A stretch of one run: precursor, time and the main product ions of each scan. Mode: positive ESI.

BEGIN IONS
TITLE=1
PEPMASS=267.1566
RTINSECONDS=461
83.0839 97
113.0877 92
121.1050 69
135.1119 100
137.1409 66
139.0883 63
140.1001 86
164.1451 34
178.1623 52
183.8414 47
191.1463 92
217.2010 61
235.1966 66
END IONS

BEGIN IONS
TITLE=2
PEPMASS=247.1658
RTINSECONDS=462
121.1003 34
124.0906 100
135.1196 14
166.1219 21
206.1320 22
216.8745 11
247.1629 94
END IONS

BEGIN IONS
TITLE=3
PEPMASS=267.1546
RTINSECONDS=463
97.0737 19
135.1030 18
139.1168 13
153.1357 17
167.0925 12
205.8371 5
217.1994 9
231.1994 13
249.1255 20
249.1617 7
252.1666 4
265.2555 20
267.1530 100
END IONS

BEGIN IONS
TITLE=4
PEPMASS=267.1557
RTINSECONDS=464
83.0854 15
101.0899 8
150.1480 12
152.1473 14
169.1006 10
182.1648 16
247.2554 8
248.2470 14
251.2269 11
265.2711 10
267.1560 100
END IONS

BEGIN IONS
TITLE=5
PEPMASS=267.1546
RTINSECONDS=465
249.1875 12
265.0875 7
267.1563 100
END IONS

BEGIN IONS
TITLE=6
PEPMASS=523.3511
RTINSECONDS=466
166.0043 30
193.0489 25
195.1435 24
211.0691 25
223.0980 26
237.1611 46
279.1753 29
295.2465 24
298.1472 24
397.1206 25
412.3337 33
479.2941 28
479.3376 32
482.2550 25
496.3363 27
521.3055 100
521.3500 92
521.4176 56
END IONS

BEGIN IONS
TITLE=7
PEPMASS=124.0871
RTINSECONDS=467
123.0662 16
124.0441 17
124.0644 24
124.0892 100
END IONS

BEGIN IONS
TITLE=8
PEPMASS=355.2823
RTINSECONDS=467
93.0692 43
96.0860 40
163.0747 39
168.1507 61
173.1177 50
193.1500 52
221.1841 37
230.1360 40
265.2361 67
314.3036 44
315.2740 50
331.3021 100
332.3116 98
339.2895 37
353.2512 47
353.2766 75
353.3430 62
353.3857 78
END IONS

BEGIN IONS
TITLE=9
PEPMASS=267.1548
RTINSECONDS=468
191.1675 6
235.1748 20
248.2425 10
267.1539 100
END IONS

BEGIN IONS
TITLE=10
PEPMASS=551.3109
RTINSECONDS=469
97.1062 5
109.1027 6
257.1842 5
293.2177 5
337.1089 4
338.1056 6
339.1138 5
351.7016 4
450.4247 4
477.2027 7
477.2652 5
495.2595 4
548.3475 5
548.4197 9
549.2857 6
549.3964 22
549.4844 4
551.3146 100
END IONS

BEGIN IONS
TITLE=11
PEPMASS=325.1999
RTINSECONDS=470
107.8578 3
111.1207 14
121.0904 16
151.1439 7
189.0385 12
213.1811 15
226.0757 16
267.2694 10
283.2642 8
307.2244 11
323.2019 17
325.1978 100
END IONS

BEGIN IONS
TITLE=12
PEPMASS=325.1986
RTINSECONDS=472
98.0998 10
137.0625 18
141.1242 14
163.1341 17
207.1780 9
212.1452 7
238.0442 9
253.2009 10
255.2194 3
274.1944 4
283.2618 6
290.1750 9
293.2778 9
305.1625 7
323.1804 10
323.2238 6
325.1982 100
END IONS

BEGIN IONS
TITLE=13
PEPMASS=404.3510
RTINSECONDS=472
93.0759 10
109.1048 6
121.0166 11
121.0673 42
122.0704 9
138.0904 26
188.1032 11
188.1368 6
267.1427 8
283.2943 7
338.0056 6
359.3123 9
367.2909 8
369.2457 5
387.2303 8
387.2610 7
402.3074 7
404.3455 100
END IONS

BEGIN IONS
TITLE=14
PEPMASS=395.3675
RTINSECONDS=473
81.0738 50
93.0693 47
97.1073 54
105.0620 47
109.1055 62
111.1225 44
119.0889 51
125.1242 45
171.1123 45
189.1718 61
195.1243 47
201.1633 51
225.1617 63
255.1983 51
275.2729 76
375.2835 100
393.3189 53
393.3678 48
END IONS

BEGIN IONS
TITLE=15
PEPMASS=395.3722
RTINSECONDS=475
105.0665 14
109.1056 12
123.0999 15
133.0988 12
143.0822 17
157.0763 19
163.1514 12
175.1463 12
179.1827 14
213.1564 14
243.1875 12
265.1573 12
337.1052 21
337.3093 12
393.2846 17
393.3174 17
393.3555 29
395.3720 100
END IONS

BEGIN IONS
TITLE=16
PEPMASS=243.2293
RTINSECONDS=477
103.0730 2
117.0856 7
178.1240 9
219.1741 10
243.2320 100
END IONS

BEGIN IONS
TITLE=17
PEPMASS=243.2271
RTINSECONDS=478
97.0947 50
100.0863 59
103.0230 76
103.0751 100
113.0600 73
125.0107 45
135.1067 32
139.1106 48
146.1093 44
192.1062 31
225.1553 41
END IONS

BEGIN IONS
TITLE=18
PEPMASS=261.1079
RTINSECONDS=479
106.3692 100
END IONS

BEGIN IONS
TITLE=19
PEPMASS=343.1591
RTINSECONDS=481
98.1065 9
101.0280 9
105.0226 6
112.0842 5
151.1532 8
163.0764 100
164.0923 3
225.2699 5
303.1350 8
323.3295 7
324.2758 7
325.2278 7
326.2678 7
326.2921 7
327.2918 12
341.0634 4
341.2430 9
END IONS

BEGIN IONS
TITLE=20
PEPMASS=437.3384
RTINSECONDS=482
111.1170 3
133.0919 3
144.1363 2
155.0802 3
164.1175 4
173.1345 4
189.1576 3
197.1307 2
209.1347 3
216.1448 2
227.0873 3
255.2063 2
283.2040 3
405.3664 2
420.3407 2
435.2714 5
435.3788 3
437.3387 100
END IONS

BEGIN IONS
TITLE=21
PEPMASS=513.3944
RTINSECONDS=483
95.0888 24
163.1526 13
175.1401 23
189.1595 55
191.1850 61
192.1737 18
203.1217 18
203.1786 100
218.1982 20
263.1970 26
267.1438 15
321.2516 15
451.3493 26
453.3745 30
454.3947 19
511.3798 28
511.4120 15
513.3867 82
END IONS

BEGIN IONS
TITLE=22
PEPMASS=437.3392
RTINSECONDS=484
123.1150 4
159.1193 4
161.1385 4
173.0987 5
173.1286 4
175.1122 3
193.1472 5
197.1340 3
199.1210 6
256.1844 4
281.2039 3
282.2471 3
349.2381 4
419.3727 4
420.3599 4
435.3195 6
435.3468 5
437.3380 100
END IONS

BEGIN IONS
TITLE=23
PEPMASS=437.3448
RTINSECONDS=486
95.0843 95
109.0938 69
125.1310 76
133.0985 71
161.1269 87
205.1880 72
237.1018 64
253.2209 84
279.2370 64
281.1626 60
287.2237 80
291.3031 73
336.2694 65
383.3633 60
421.3642 78
435.2296 69
435.2680 69
435.3912 100
END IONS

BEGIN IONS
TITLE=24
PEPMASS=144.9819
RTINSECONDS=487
103.9597 11
121.9435 15
121.9673 97
131.9619 10
142.0818 4
144.9792 100
END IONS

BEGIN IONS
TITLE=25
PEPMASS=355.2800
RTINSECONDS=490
95.0847 7
113.0813 8
117.0681 10
272.2085 7
283.2295 12
309.3048 18
313.2787 14
317.0511 8
331.2664 18
331.3052 43
332.2817 10
332.3215 7
333.3091 9
336.3388 8
337.2523 6
351.3552 7
353.2559 16
355.2837 100
END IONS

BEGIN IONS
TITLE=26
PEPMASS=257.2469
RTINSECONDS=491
103.0755 100
END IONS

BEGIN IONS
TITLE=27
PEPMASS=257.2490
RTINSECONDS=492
105.0312 9
162.9813 12
163.0584 12
201.1902 11
257.2470 100
END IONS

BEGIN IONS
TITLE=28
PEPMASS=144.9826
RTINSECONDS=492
99.1090 19
108.0817 18
121.9685 68
131.9498 10
144.9806 100
END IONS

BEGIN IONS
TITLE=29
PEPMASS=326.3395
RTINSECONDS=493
111.1188 2
127.1170 1
142.0538 1
172.1590 1
180.0156 1
193.1657 1
228.2383 1
249.2504 1
256.1927 1
256.2593 4
257.2645 1
267.1933 1
285.2689 1
307.2770 1
313.1884 1
324.0824 1
324.3339 2
326.3394 100
END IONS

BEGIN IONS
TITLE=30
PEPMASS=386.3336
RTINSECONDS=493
105.0556 21
105.0726 100
110.1016 25
122.1032 97
162.0499 38
163.1437 25
177.1676 28
190.1173 24
204.1261 22
205.1737 42
230.1347 39
232.1931 32
245.2128 47
295.3008 27
329.2902 32
367.2767 32
367.3396 30
384.3182 22
END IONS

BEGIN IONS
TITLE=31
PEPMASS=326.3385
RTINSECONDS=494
168.0836 6
225.0588 8
256.2593 7
285.2643 7
324.2689 5
324.3552 3
324.7869 5
326.3398 100
END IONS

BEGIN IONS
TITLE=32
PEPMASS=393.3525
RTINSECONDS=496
81.0639 59
83.0818 95
97.0930 64
109.1076 59
125.1344 67
139.1507 100
149.0260 58
157.1036 53
159.0780 48
197.1432 59
205.1793 58
212.1451 55
221.2203 51
233.2271 68
239.1763 81
253.1844 60
255.1954 72
296.2527 53
END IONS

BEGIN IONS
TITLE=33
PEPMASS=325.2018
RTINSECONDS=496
85.0306 49
127.0364 67
143.9387 76
173.1248 45
213.1583 33
284.2616 65
305.2441 27
309.2324 54
323.1628 100
323.2936 50
END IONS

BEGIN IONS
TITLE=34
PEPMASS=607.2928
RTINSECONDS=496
203.1866 15
215.1278 12
223.1461 11
267.1561 12
365.1450 14
366.1433 11
368.1982 12
418.2236 12
424.2888 12
429.3756 11
447.2270 14
461.2206 35
526.3683 13
547.2806 23
548.2362 22
593.2760 11
605.4216 23
607.2927 100
END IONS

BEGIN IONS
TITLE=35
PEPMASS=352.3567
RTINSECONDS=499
88.1156 9
97.0956 4
156.0944 7
170.1518 5
184.1616 5
198.1767 4
212.1843 4
215.1485 5
216.1778 4
240.0700 4
240.2445 5
248.2094 4
273.1273 5
282.2947 7
296.2393 4
312.3289 10
350.3257 4
352.3570 100
END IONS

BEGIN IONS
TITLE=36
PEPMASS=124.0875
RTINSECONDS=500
123.9680 12
124.0279 17
124.0684 12
124.0889 100
END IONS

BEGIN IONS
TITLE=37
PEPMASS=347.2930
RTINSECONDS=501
105.0605 15
164.0770 6
239.1267 10
259.1292 8
287.1395 9
312.8651 9
331.2466 7
345.1736 9
347.2910 100
END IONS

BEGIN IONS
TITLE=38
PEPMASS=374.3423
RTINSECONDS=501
95.0892 6
103.0485 4
105.0509 7
105.0750 13
113.0917 6
122.0984 7
147.0670 14
148.0640 4
149.0559 9
193.1008 5
229.1573 5
243.1643 7
259.1784 4
270.2820 5
284.2551 5
299.2633 6
372.3130 4
374.3439 100
END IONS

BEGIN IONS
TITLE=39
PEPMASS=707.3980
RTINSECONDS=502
251.1173 3
297.0247 4
319.2189 3
337.1039 75
338.1093 8
339.0996 3
365.1388 35
366.0987 4
366.1449 8
393.2902 4
394.2956 2
449.2051 6
505.2726 2
578.2402 2
651.3369 4
652.3411 3
705.5618 3
707.3943 100
END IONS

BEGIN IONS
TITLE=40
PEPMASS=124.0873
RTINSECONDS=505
123.0893 14
124.0871 100
124.3182 5
END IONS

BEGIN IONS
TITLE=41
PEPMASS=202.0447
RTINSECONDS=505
202.0158 16
202.0452 100
END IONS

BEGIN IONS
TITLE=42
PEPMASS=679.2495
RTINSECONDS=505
337.1035 39
338.1009 12
365.1361 100
366.1357 26
367.1261 3
677.3900 2
677.5199 2
END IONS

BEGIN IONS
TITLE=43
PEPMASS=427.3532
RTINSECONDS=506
97.0659 5
99.0780 5
157.1072 11
188.1663 6
189.1304 5
190.1718 6
254.2495 5
259.2463 5
279.2291 5
327.2770 5
364.2571 5
394.3181 5
408.3779 6
409.3508 5
425.2291 8
425.3180 7
425.3575 10
427.3512 100
END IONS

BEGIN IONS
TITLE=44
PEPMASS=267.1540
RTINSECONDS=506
99.0497 7
157.0096 9
166.1239 11
199.1395 8
267.1570 100
END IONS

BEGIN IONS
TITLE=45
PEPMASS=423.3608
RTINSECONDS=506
111.1156 25
162.9813 34
165.1273 18
195.1607 17
201.1624 17
213.1644 17
214.1701 22
231.2095 30
265.1930 18
281.1411 20
283.2372 23
327.2705 31
339.2736 29
391.2431 18
421.2711 20
421.3340 33
421.3716 37
423.3557 100
END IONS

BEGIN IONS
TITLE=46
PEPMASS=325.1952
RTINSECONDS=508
139.1415 12
155.1805 12
182.1047 11
227.1834 5
237.1214 12
243.0998 5
269.2146 7
278.2368 8
307.2640 11
323.2192 12
325.1976 100
END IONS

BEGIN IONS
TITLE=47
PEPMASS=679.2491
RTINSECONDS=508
337.0358 3
337.1028 36
338.1036 15
365.0500 7
365.1339 100
366.1399 25
367.1414 4
660.5733 2
675.4610 2
677.4660 5
END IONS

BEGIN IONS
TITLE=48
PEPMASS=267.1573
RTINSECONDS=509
164.0967 9
183.1110 14
249.1455 30
265.1363 7
267.1547 100
END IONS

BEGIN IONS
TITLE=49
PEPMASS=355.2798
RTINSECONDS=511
83.0832 14
95.0884 10
97.0953 10
111.1015 8
113.1334 16
222.0436 13
233.0691 8
281.2902 5
351.9347 6
353.2056 8
353.2290 6
353.2944 12
353.3262 12
355.2766 100
END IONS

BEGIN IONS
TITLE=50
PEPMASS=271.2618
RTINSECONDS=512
104.0699 9
121.1004 4
129.0917 8
163.1513 8
187.1654 14
203.1327 9
269.1668 8
271.2592 100
END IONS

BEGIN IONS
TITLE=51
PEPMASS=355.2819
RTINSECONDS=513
83.0828 81
231.1784 100
239.1560 87
252.2673 73
294.2967 81
303.3143 23
311.2228 98
320.1867 73
353.1859 98
353.2560 54
353.3557 71
END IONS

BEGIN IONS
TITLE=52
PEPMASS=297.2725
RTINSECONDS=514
93.0666 30
95.0866 23
97.0660 24
119.0864 18
121.1001 19
129.0882 19
149.1320 19
150.1365 27
153.1325 24
167.1027 27
167.1521 34
189.1763 21
203.1025 18
247.2480 25
248.2413 15
265.2540 100
266.9944 32
279.1277 19
END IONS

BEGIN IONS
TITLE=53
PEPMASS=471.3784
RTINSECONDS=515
93.0648 10
95.0836 10
125.1326 10
137.1355 13
161.1344 9
181.1250 10
192.0641 11
206.9500 7
263.2065 12
298.2799 13
337.0608 11
391.2338 8
433.3929 8
451.2830 8
468.3751 8
469.2048 8
469.3438 17
471.3805 100
END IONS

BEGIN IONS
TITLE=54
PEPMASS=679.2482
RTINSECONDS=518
244.0791 2
337.0350 5
337.1014 45
338.1095 11
365.1382 100
366.0982 5
366.1393 28
367.1223 4
439.2001 2
495.2557 3
496.2792 3
534.4597 2
551.3051 2
607.3724 2
607.3989 3
663.4523 10
676.5181 2
677.4890 4
END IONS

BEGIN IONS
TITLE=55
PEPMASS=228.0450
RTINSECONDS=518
139.1172 14
186.9639 18
195.1379 13
210.2043 4
228.0457 100
END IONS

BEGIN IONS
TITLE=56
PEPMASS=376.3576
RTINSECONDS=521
117.0847 8
149.0303 9
155.0638 6
230.1749 11
232.2009 12
261.1533 6
262.2411 6
359.3555 7
373.7728 5
374.2176 9
374.7899 3
376.3567 100
END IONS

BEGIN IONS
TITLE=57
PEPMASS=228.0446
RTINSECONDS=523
127.1127 9
209.1555 15
228.0456 100
END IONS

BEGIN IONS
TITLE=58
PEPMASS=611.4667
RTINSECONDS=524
105.0587 4
161.1261 7
199.1271 4
209.1130 8
267.1608 8
273.2139 5
321.2220 7
337.0822 4
340.2653 6
365.1153 5
423.3572 100
424.3619 38
425.3711 8
425.3992 5
608.2771 5
608.5062 5
609.4346 9
609.4746 15
END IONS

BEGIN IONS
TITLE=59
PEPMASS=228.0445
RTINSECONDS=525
122.0698 8
133.0752 3
209.0711 8
209.1446 8
228.0461 100
END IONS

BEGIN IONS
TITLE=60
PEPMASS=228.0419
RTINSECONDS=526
99.0456 55
191.1451 100
200.0486 64
209.1586 54
END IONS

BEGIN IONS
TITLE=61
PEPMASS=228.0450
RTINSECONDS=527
109.0917 7
128.1559 3
149.0589 10
163.0905 6
167.1554 8
191.1434 7
209.0518 5
209.1175 9
209.1537 7
209.1928 7
211.0881 7
228.0419 100
END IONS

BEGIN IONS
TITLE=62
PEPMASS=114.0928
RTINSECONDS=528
101.6804 5
114.0954 100
END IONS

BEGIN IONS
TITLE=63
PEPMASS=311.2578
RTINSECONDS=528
167.1428 15
210.0830 15
237.2545 8
254.2266 10
275.1897 12
293.2672 8
309.1312 10
311.2563 100
END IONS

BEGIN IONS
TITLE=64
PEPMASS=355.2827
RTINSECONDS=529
111.0843 9
154.0916 6
213.1231 12
222.0662 7
284.2193 7
284.2898 10
285.2849 9
311.2631 6
317.3311 6
337.3355 9
353.2570 12
353.3507 3
355.2822 100
END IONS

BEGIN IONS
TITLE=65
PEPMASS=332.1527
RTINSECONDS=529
105.0391 28
149.0578 100
150.0540 26
151.0557 23
151.1012 19
185.1181 33
259.1381 15
287.7538 19
313.2297 10
END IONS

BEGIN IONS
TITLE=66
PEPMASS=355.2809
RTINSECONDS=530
219.1635 65
222.0363 100
261.0331 46
284.2562 54
284.2859 59
285.2810 47
299.2253 59
309.1948 43
335.2161 45
353.2000 49
353.2569 88
END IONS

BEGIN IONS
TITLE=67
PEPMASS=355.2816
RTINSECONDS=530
111.1132 11
125.1285 8
225.1246 11
284.2956 7
353.2737 10
355.2839 100
END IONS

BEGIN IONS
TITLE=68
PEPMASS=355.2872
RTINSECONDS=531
112.0838 44
187.1521 37
199.2018 17
222.0575 100
223.0568 41
235.2134 37
251.2703 52
253.0766 28
257.0750 27
301.0722 53
320.2929 31
353.1108 33
353.1964 76
353.2681 89
END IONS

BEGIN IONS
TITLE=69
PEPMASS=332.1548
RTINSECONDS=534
105.0367 13
148.9972 15
149.0179 12
149.0601 100
189.1229 15
210.1062 15
277.1927 6
279.2268 11
315.1279 10
330.1991 5
END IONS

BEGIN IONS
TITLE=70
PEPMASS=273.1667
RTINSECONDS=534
97.1016 18
271.1448 7
273.1675 100
END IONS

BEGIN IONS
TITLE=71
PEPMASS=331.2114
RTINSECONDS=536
105.0370 34
149.0165 15
149.0389 28
149.0597 65
151.1012 48
207.1504 5
209.1185 15
315.0502 12
329.1943 40
329.3247 18
331.2093 100
END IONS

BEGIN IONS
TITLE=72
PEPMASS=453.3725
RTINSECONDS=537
81.0781 60
93.0742 53
137.1220 81
167.1781 46
171.1254 55
173.1264 47
189.1739 60
191.1847 75
203.1902 100
243.2079 54
249.1841 71
263.2081 47
267.2075 51
287.1576 43
287.2043 56
319.2447 45
393.3661 73
436.4062 80
END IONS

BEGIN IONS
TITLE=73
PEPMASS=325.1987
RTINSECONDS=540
172.9867 10
181.1657 10
241.0813 4
259.0851 6
269.1370 8
304.8916 11
325.1957 100
END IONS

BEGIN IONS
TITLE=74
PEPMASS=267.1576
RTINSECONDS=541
200.8999 7
251.1574 2
267.1556 100
END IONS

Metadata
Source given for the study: environmental samples
Acquired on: maXis
Treatment: cadaver decomposition
Setting: semi-arid steppe facility
Method: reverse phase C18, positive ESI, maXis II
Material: soil swab near human cadaver
Dataset: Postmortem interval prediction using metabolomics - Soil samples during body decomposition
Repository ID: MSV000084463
